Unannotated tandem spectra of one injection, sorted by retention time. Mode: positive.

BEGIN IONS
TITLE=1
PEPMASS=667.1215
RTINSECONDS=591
87.042 27
109.100 18
117.090 25
157.128 22
206.139 21
267.182 35
291.225 22
325.194 81
337.102 24
365.139 73
366.137 21
385.232 31
399.276 20
447.294 25
448.300 19
503.315 22
516.348 19
621.427 36
647.321 19
647.638 20
648.109 93
648.446 27
648.782 58
663.452 26
664.105 18
664.454 64
664.552 18
665.483 18
665.533 20
667.118 100
END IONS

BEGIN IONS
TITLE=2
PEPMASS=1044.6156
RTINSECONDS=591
959.643 16
960.143 16
960.663 94
961.171 100
961.669 61
962.174 25
962.675 13
963.183 6
1040.194 6
1040.695 5
END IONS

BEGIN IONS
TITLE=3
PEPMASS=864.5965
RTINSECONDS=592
87.049 6
99.082 19
117.092 7
157.118 7
175.131 8
206.145 4
235.160 7
255.231 13
331.232 7
337.101 5
341.296 4
443.337 4
562.433 5
679.462 5
776.572 4
822.874 4
841.898 5
841.940 5
842.274 4
842.600 6
844.074 4
860.260 5
860.421 5
860.491 6
860.574 23
860.705 5
860.918 23
861.018 4
861.252 12
861.602 10
861.883 7
861.942 5
862.113 14
862.611 26
863.040 6
864.593 100
END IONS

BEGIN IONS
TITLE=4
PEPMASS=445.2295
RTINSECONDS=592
96.917 5
101.070 8
107.968 11
179.068 5
231.033 5
251.046 6
259.040 5
295.189 6
316.092 5
333.109 9
337.941 5
371.148 9
378.940 5
389.160 5
391.706 8
399.233 25
407.020 5
408.245 4
425.255 4
437.983 4
443.228 4
443.300 38
443.334 100
443.657 6
END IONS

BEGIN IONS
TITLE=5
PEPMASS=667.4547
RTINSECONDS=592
87.042 9
186.122 7
244.162 10
267.176 11
305.868 9
306.220 7
311.294 10
325.198 18
337.102 10
365.132 37
366.137 10
385.229 15
409.761 12
447.293 7
467.821 8
503.323 7
504.884 7
552.334 7
554.873 9
623.111 7
648.106 13
648.454 20
648.793 7
664.456 22
665.423 8
665.496 7
665.535 11
665.944 13
667.453 100
END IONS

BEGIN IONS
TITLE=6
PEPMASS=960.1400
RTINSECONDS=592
87.043 10
99.079 5
117.091 5
175.130 5
233.177 4
389.251 4
447.294 4
505.335 8
506.336 3
563.379 9
621.421 10
622.425 5
679.462 10
737.502 14
738.490 4
795.546 7
796.544 4
853.581 8
911.635 5
936.634 7
937.140 5
955.708 4
956.214 6
957.165 27
957.667 28
958.191 82
960.143 100
END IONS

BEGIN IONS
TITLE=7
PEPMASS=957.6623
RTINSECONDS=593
87.042 43
99.081 15
117.090 42
157.122 16
175.133 24
233.174 21
331.209 17
371.240 19
389.245 30
447.294 61
505.333 48
506.330 14
563.373 62
621.418 61
622.430 14
679.463 75
680.468 33
737.499 66
738.507 20
795.542 51
796.547 29
853.589 38
854.592 21
911.630 26
912.620 19
936.648 32
937.145 28
937.626 19
950.185 16
955.182 18
955.712 33
957.666 100
END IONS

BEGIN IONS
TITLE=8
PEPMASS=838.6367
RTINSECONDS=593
87.043 13
99.081 10
115.073 12
117.088 15
157.124 15
175.131 9
186.124 10
337.106 13
389.250 14
409.269 9
409.770 9
438.286 16
438.801 11
447.284 12
460.990 12
467.315 12
554.366 17
554.879 9
583.902 13
613.421 10
640.931 9
670.448 11
737.513 18
756.998 8
782.858 9
783.890 12
796.553 11
835.572 13
836.076 26
836.181 9
836.590 9
838.643 100
END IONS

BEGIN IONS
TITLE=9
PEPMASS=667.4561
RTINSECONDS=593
87.044 4
99.080 7
115.073 5
215.145 6
233.176 7
244.167 11
247.831 6
311.290 4
325.205 10
326.204 5
342.911 4
365.140 11
366.138 5
371.242 5
438.283 4
447.282 4
495.329 4
525.359 4
583.395 4
621.415 6
648.112 11
648.433 9
648.771 7
664.456 7
665.132 5
665.464 8
665.811 11
667.454 100
END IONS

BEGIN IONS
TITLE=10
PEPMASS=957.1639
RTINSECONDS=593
81.030 12
87.043 57
99.079 12
117.090 13
157.122 11
175.132 11
203.129 11
244.162 10
255.155 11
313.200 11
331.209 10
389.246 13
447.293 28
505.337 33
506.342 12
563.372 39
564.373 17
621.419 30
623.423 12
679.458 49
680.466 16
737.501 46
738.497 16
795.541 40
796.546 14
853.590 25
854.578 18
911.628 22
912.649 12
936.637 32
937.148 28
937.647 11
938.141 13
954.696 14
955.200 19
957.164 100
END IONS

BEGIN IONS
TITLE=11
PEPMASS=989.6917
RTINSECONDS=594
99.079 2
115.074 2
186.120 2
244.174 1
255.168 2
313.194 2
337.103 2
447.299 2
503.315 2
505.337 3
531.321 1
592.414 2
619.402 3
657.525 2
672.333 2
677.458 3
679.470 3
680.402 2
737.511 2
793.518 4
793.565 2
902.624 2
959.648 3
960.060 2
960.137 3
960.667 5
961.186 5
985.709 2
986.119 2
986.201 3
986.705 6
986.803 2
987.113 2
987.220 9
987.696 7
989.689 100
END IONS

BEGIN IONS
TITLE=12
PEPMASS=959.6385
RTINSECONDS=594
87.043 11
99.081 5
101.094 3
115.074 5
117.090 9
157.120 4
175.131 6
186.124 3
203.129 2
447.293 3
505.333 6
506.338 3
563.379 8
621.418 9
622.423 3
679.459 9
680.471 3
737.497 8
738.502 4
795.543 12
853.590 6
854.592 4
911.639 5
912.628 3
936.638 6
937.137 9
937.634 4
938.135 4
949.705 2
955.699 6
956.209 4
957.166 23
957.329 3
957.666 24
957.993 3
959.643 100
END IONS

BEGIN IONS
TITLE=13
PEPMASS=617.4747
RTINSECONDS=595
87.042 28
109.064 6
117.088 11
135.969 5
164.925 6
177.123 6
186.119 5
216.921 5
241.003 8
244.164 7
247.136 5
250.189 6
268.148 6
295.265 5
301.070 6
333.204 100
334.159 7
334.201 15
342.715 5
379.125 5
447.313 6
515.314 6
527.318 5
560.496 8
573.373 6
574.371 5
599.434 6
611.441 5
611.926 10
613.898 5
614.066 11
614.355 5
614.422 17
615.483 12
615.579 34
617.472 53
END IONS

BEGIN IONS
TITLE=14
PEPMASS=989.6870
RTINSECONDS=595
99.079 1
115.078 1
117.090 4
175.132 2
309.253 1
314.198 1
331.208 2
371.247 2
447.291 3
476.838 1
505.332 2
506.340 2
563.381 3
564.378 2
621.416 3
679.461 4
737.482 1
795.555 3
853.578 3
959.642 1
960.149 2
960.646 2
960.691 3
961.186 2
985.634 1
986.209 4
986.688 4
987.206 13
987.709 18
989.687 100
END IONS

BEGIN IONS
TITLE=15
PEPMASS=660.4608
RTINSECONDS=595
81.030 24
87.044 11
108.083 10
115.075 18
157.122 10
175.133 16
186.120 12
215.148 15
233.176 32
247.830 29
248.162 10
262.196 12
267.178 11
302.205 16
305.880 10
306.209 10
329.190 11
351.228 11
379.758 15
380.257 21
408.761 10
409.264 10
438.287 17
438.788 11
445.268 19
447.289 15
516.336 11
561.355 9
603.410 13
657.078 12
657.443 100
657.514 10
657.684 9
657.774 54
658.106 53
658.442 45
END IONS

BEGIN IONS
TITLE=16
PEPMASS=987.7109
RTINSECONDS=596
87.042 28
99.076 16
117.092 32
215.148 11
233.178 10
447.291 9
505.334 31
561.368 12
563.373 15
564.355 8
619.388 15
621.417 15
677.452 8
679.465 12
680.458 9
737.504 13
795.546 16
796.547 10
853.600 16
854.599 15
911.628 24
912.618 10
969.668 11
979.194 12
983.682 11
984.137 8
984.682 8
984.744 9
985.733 10
986.193 54
987.709 100
END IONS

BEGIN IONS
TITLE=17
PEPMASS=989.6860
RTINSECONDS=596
81.068 1
87.043 1
99.078 1
115.074 1
117.089 2
157.121 2
215.145 1
273.188 1
331.727 1
389.250 1
447.289 1
505.338 3
561.361 1
619.393 1
621.413 2
679.457 2
737.512 2
738.520 1
795.538 2
796.550 1
911.626 2
912.633 1
960.665 1
961.144 2
969.682 2
985.655 1
985.739 2
986.201 5
986.698 7
987.087 2
987.207 17
987.553 1
987.708 20
987.938 2
988.140 2
989.687 100
END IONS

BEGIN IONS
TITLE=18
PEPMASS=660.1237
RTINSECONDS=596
87.042 16
101.094 11
108.086 11
115.077 11
117.088 37
157.122 10
175.134 10
186.120 13
235.158 8
247.826 17
255.158 10
267.173 12
286.863 8
342.223 13
379.238 8
380.240 8
389.265 8
408.264 15
437.285 9
438.801 8
445.283 12
447.283 17
467.310 8
487.324 8
495.321 12
505.335 15
561.362 10
563.386 9
656.759 9
657.112 13
657.374 8
657.438 80
657.548 14
657.771 100
658.102 31
658.447 13
END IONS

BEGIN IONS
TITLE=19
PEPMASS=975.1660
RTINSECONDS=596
87.045 5
99.079 6
115.075 6
117.089 18
157.119 16
175.133 11
243.157 6
273.185 7
302.212 8
313.199 4
418.290 7
429.268 4
447.294 6
487.316 4
563.375 9
567.297 4
603.403 5
621.415 7
654.322 4
737.496 4
793.523 7
795.524 10
809.521 4
853.592 9
911.619 7
912.639 4
951.648 11
952.165 10
969.668 6
970.661 5
971.632 5
972.179 16
972.684 32
973.187 15
973.661 15
975.169 100
END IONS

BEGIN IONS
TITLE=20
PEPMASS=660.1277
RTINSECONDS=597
81.030 20
99.079 12
101.095 17
115.077 13
117.090 36
157.120 12
175.133 11
186.127 28
233.175 12
244.167 12
247.829 22
273.185 9
313.198 11
331.211 9
379.242 8
380.245 13
387.237 8
389.253 21
390.251 9
409.264 22
445.270 17
447.292 26
467.309 12
495.819 11
496.329 16
505.330 16
506.332 10
525.350 8
563.378 21
619.388 8
621.416 16
621.449 10
657.438 83
657.774 100
658.112 51
658.440 43
END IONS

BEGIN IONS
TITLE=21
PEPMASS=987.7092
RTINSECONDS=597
87.042 7
99.080 14
117.093 8
157.118 7
175.131 17
186.126 7
233.177 8
244.163 8
331.216 8
337.101 8
389.251 8
447.296 11
505.336 10
563.385 13
621.411 22
622.414 9
679.446 14
680.458 13
735.466 6
737.497 14
738.494 9
793.529 8
795.539 22
796.545 18
851.553 9
853.581 23
902.621 7
912.631 11
969.673 17
979.196 7
983.702 8
984.730 14
985.233 7
985.738 16
986.207 37
987.713 100
END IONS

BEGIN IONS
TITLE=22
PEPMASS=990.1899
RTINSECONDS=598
81.029 2
87.041 1
99.080 1
115.076 1
117.090 2
175.131 2
233.175 1
389.246 2
389.269 1
447.295 2
505.325 1
563.380 2
603.404 1
621.419 3
622.437 1
679.457 3
680.470 2
735.495 1
737.502 3
738.508 1
795.553 1
796.555 1
853.592 1
911.628 2
912.647 1
970.672 1
986.191 3
986.708 2
987.108 1
987.215 13
987.712 13
988.223 8
988.601 2
988.678 21
990.191 100
END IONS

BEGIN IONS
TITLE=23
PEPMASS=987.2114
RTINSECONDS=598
87.044 21
99.079 15
101.096 11
115.072 9
117.090 22
157.104 11
159.134 11
175.135 20
233.174 12
389.251 17
447.286 10
503.318 9
505.328 37
561.362 17
563.375 14
621.415 37
622.419 11
679.463 28
680.470 11
681.466 10
737.504 35
795.530 14
796.543 14
853.579 15
911.628 21
966.151 12
969.661 12
984.726 18
985.155 10
985.228 14
987.205 100
END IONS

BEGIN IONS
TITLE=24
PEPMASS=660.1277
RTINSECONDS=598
81.030 23
87.043 11
99.078 13
108.086 18
115.074 24
117.089 36
157.120 23
175.133 17
185.116 14
186.124 17
215.148 14
228.816 12
233.174 22
244.165 12
247.827 15
273.181 13
302.211 21
305.873 15
313.196 15
380.249 14
389.251 19
409.771 19
437.283 13
438.281 17
447.289 28
466.304 11
467.310 14
467.818 14
496.329 25
505.345 16
563.376 20
621.416 18
657.442 59
657.779 100
658.109 61
658.440 31
END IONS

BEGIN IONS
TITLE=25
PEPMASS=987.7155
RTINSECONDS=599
87.043 8
99.080 14
115.075 8
117.090 17
157.126 12
175.133 16
186.128 7
215.149 7
233.173 10
389.248 9
447.281 10
448.289 8
505.345 11
561.356 8
563.375 19
564.383 12
619.396 8
621.421 34
622.417 8
679.462 23
680.460 11
737.513 22
738.502 7
795.544 24
796.552 18
853.585 21
854.578 12
902.602 6
911.637 19
912.628 13
969.671 13
983.638 9
985.216 7
986.189 19
987.717 100
END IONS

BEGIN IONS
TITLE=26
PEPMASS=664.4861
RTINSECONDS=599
81.030 55
117.090 89
175.133 63
186.126 45
215.143 65
233.176 62
244.167 90
247.829 92
248.165 39
267.177 42
273.186 62
286.860 53
306.209 60
313.198 47
325.220 65
380.247 44
389.254 100
409.267 86
438.290 71
438.787 47
447.295 88
467.310 66
496.332 41
505.336 89
525.352 44
554.375 38
563.379 69
564.385 41
621.425 91
END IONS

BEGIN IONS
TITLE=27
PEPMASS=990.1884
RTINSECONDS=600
87.041 2
99.078 1
117.090 2
157.117 1
175.132 1
186.124 1
331.213 1
389.246 1
447.297 1
505.335 3
563.376 2
564.375 1
619.393 1
621.361 1
621.421 2
622.415 1
679.459 3
680.467 1
737.498 3
738.506 2
795.544 2
796.557 1
797.552 1
853.588 2
854.592 1
911.631 1
969.669 1
978.693 1
985.733 1
986.198 2
986.694 2
987.206 12
987.716 12
988.213 8
988.679 13
990.189 100
END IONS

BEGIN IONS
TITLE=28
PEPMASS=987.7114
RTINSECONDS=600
81.028 6
87.043 10
99.079 8
117.092 12
157.120 5
175.134 8
313.201 5
389.253 10
445.278 5
447.294 9
503.320 4
505.337 15
563.380 17
564.375 4
621.411 16
622.423 8
679.460 19
680.463 7
737.499 16
738.509 10
795.544 24
796.545 6
853.580 14
854.591 6
911.631 16
912.633 5
965.663 6
966.164 5
969.668 7
970.673 6
983.726 5
984.729 10
985.232 10
985.729 8
986.192 24
987.715 100
END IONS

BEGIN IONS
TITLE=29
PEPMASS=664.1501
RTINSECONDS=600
81.030 55
99.079 37
101.094 36
117.090 100
157.122 46
175.132 55
186.124 54
233.173 41
247.829 52
248.163 36
267.176 54
306.206 40
313.196 32
325.215 35
331.213 41
351.224 30
371.241 31
380.249 48
389.251 69
409.267 72
438.289 79
438.790 43
447.293 96
467.306 51
467.809 33
496.331 58
505.332 83
525.358 33
554.369 32
563.378 61
621.415 67
END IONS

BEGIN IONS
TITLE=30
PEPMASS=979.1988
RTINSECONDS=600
81.031 15
87.042 11
99.080 26
101.095 18
115.074 22
117.090 56
175.136 28
186.124 14
215.144 16
233.174 29
244.170 17
273.187 29
302.209 14
302.707 19
313.202 15
331.225 12
331.738 11
360.256 15
389.272 10
398.280 10
447.303 14
505.342 20
563.373 24
621.419 26
677.444 13
679.466 26
737.498 21
795.549 13
853.575 12
911.623 23
952.649 10
974.656 56
975.163 100
975.673 84
976.171 37
976.678 24
END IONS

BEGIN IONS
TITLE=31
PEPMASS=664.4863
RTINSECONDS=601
81.029 51
87.042 32
99.079 58
115.075 30
117.090 100
157.121 33
175.131 51
186.121 40
215.144 49
233.176 33
247.831 64
267.179 39
273.186 32
286.858 36
302.210 37
305.874 74
325.219 48
331.210 33
380.248 38
389.251 69
409.268 75
438.290 64
438.788 36
447.292 98
448.293 31
467.310 35
496.333 50
505.335 85
525.351 33
563.376 65
621.419 85
END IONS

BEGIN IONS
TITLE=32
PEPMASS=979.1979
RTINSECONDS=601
87.043 35
99.079 14
101.092 19
115.075 21
117.090 56
157.122 15
159.142 17
175.132 37
186.122 17
215.147 31
244.168 35
273.185 50
302.210 32
302.710 13
331.227 26
360.248 19
389.253 26
447.297 26
505.338 20
563.385 21
621.412 25
679.462 22
680.461 17
737.497 21
738.507 21
795.544 25
796.539 16
853.587 25
854.590 18
911.631 26
952.165 14
974.665 54
975.163 100
975.667 92
976.165 40
977.685 14
END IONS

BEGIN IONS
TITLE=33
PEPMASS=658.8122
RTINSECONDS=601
81.030 48
87.041 37
99.079 50
115.075 45
117.087 55
157.122 54
166.129 27
175.132 41
186.126 71
233.175 51
244.169 48
247.828 58
248.166 38
267.176 90
302.209 34
305.874 33
351.225 28
371.234 27
380.246 74
389.251 76
409.268 99
438.290 75
447.292 90
467.310 100
467.812 41
496.335 54
496.830 33
503.317 27
505.335 60
525.348 30
525.859 36
545.367 33
563.370 49
583.383 30
621.420 39
622.419 31
END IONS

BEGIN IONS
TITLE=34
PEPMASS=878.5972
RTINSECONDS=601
115.074 4
157.122 9
186.129 7
337.108 4
365.129 5
460.229 7
496.328 6
506.333 5
535.266 5
594.273 9
595.284 12
596.268 4
728.993 4
737.506 5
793.329 4
795.549 4
796.543 4
845.578 4
855.591 14
856.078 7
857.100 4
874.108 4
874.459 4
874.592 22
874.682 5
875.110 9
875.583 16
875.664 5
876.128 15
876.630 29
876.953 4
878.596 100
END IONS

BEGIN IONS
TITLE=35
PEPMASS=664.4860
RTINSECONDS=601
81.030 51
87.042 43
99.080 66
117.089 100
157.120 53
175.131 54
186.124 68
215.145 62
233.176 42
247.831 91
267.178 75
273.189 52
286.861 48
302.208 45
305.874 48
325.220 46
380.243 44
389.252 66
409.267 75
409.770 46
438.290 81
447.295 94
467.311 58
467.811 61
496.326 55
505.336 83
525.350 42
563.375 75
621.420 94
660.461 41
END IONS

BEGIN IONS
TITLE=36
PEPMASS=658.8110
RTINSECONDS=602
81.030 42
87.043 28
99.080 45
115.075 34
117.091 100
157.105 26
175.132 73
186.124 56
215.143 29
233.178 29
244.166 43
247.830 74
248.166 24
267.178 89
305.873 78
313.197 32
325.220 28
351.221 27
371.241 31
380.251 56
389.250 79
409.263 72
409.771 36
438.290 68
438.786 70
447.291 86
448.298 28
466.303 25
467.311 44
496.328 68
505.338 54
525.352 32
553.364 24
563.375 44
564.387 29
621.418 42
END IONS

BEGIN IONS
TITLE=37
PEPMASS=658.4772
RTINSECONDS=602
81.028 59
87.042 29
99.079 80
101.095 32
108.084 30
117.090 100
157.103 39
175.132 45
186.122 48
215.146 56
233.175 37
247.830 59
248.164 45
267.175 43
273.185 38
305.868 30
313.200 43
331.213 37
371.236 31
380.245 45
389.250 90
409.264 43
409.771 49
438.288 88
438.793 39
447.291 72
467.308 60
467.808 48
496.330 49
505.333 57
506.334 27
525.344 36
525.853 32
563.376 72
583.394 32
621.417 44
END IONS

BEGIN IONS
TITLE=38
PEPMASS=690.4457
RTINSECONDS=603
175.133 7
331.213 7
336.988 10
337.111 10
380.245 11
403.248 15
430.466 7
432.285 10
436.281 7
447.290 13
471.373 8
505.324 9
525.366 6
561.379 8
563.379 7
660.515 8
667.368 7
667.456 94
667.656 7
667.791 100
667.938 7
668.119 46
668.447 12
668.792 17
686.443 11
686.795 19
687.136 30
687.390 6
687.442 26
687.477 21
687.802 10
688.433 9
END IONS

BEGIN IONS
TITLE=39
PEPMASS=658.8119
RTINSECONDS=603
81.030 69
99.079 66
115.075 38
117.090 98
157.103 25
157.121 39
175.133 51
186.125 38
215.143 45
233.176 56
244.168 81
247.833 100
267.178 66
273.190 34
286.856 35
302.210 44
306.205 29
313.200 37
322.205 27
325.222 37
331.219 43
351.222 33
380.245 73
389.250 92
409.263 53
438.292 68
438.789 56
447.295 83
467.311 53
467.815 27
496.332 52
496.833 40
505.334 66
525.351 49
563.384 39
621.425 38
END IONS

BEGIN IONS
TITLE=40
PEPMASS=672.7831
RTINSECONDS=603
81.027 8
99.077 12
117.086 7
157.122 8
331.206 7
337.104 7
365.128 8
369.245 8
417.263 11
505.332 8
563.386 7
621.421 10
631.395 10
668.123 8
668.460 17
668.786 30
669.072 11
669.128 100
669.439 48
669.795 13
669.944 19
670.454 50
670.790 10
670.951 27
670.995 12
671.124 9
672.781 72
END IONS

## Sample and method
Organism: Homo sapiens
Instrument: maXis
Sample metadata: material: feces
Study: Danone fermentation study
Tags: fecal, fermentation, fermented foods
